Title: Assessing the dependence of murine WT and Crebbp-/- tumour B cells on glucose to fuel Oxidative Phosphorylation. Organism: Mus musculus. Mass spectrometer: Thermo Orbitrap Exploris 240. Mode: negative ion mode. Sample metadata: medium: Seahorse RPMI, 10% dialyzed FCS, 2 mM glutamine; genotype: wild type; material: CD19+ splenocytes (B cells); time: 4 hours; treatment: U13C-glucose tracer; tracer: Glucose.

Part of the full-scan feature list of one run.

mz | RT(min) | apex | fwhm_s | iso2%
250.948 | 8.94 | 4.0e4 | 30 | -
199.056 | 8.94 | 3.6e4 | 13 | -
192.911 | 8.95 | 3.0e5 | 4 | -
273.883 | 8.95 | 3.0e5 | 4 | -
350.860 | 8.95 | 2.6e5 | 4 | -
448.004 | 8.95 | 1.5e5 | 8 | -
274.881 | 8.95 | 8.4e4 | 5 | -
146.018 | 8.95 | 8.4e4 | 8 | -
196.905 | 8.95 | 7.4e4 | 6 | -
103.004 | 8.95 | 5.0e4 | 31 | -
453.021 | 8.95 | 4.8e4 | 9 | -
101.024 | 8.99 | 6.2e5 | 11 | -
94.993 | 8.99 | 4.2e4 | 63 | -
179.056 | 9.00 | 6.8e5 | 7 | -
78.959 | 9.00 | 5.7e5 | 4 | -
185.076 | 9.00 | 7.8e4 | 8 | -
432.042 | 9.00 | 6.5e4 | 17 | -
301.934 | 9.00 | 6.4e4 | 8 | -
267.958 | 9.00 | 6.1e4 | 8 | -
351.037 | 9.00 | 6.1e4 | 7 | -
239.971 | 9.00 | 5.7e4 | 8 | -
279.964 | 9.00 | 3.6e4 | 4 | -
317.948 | 9.00 | 3.6e4 | 5 | -
235.962 | 9.02 | 1.6e5 | 7 | -
329.055 | 9.02 | 1.4e5 | 7 | -
253.050 | 9.02 | 7.0e4 | 8 | -
589.023 | 9.02 | 6.1e4 | 7 | -
283.031 | 9.02 | 5.8e4 | 19 | -
346.977 | 9.02 | 5.4e4 | 6 | -
373.081 | 9.02 | 5.2e4 | 8 | -
160.025 | 9.02 | 4.6e4 | 8 | -
389.046 | 9.02 | 4.6e4 | 7 | -
347.040 | 9.02 | 4.6e4 | 7 | -
257.982 | 9.02 | 3.9e4 | 6 | -
396.956 | 9.02 | 3.7e4 | 10 | -
261.996 | 9.02 | 3.4e4 | 6 | -
257.925 | 9.02 | 3.3e4 | 34 | -
135.093 | 9.03 | 5.1e5 | 22 | -
195.969 | 9.03 | 1.9e5 | 7 | -
201.986 | 9.03 | 1.7e5 | 7 | -
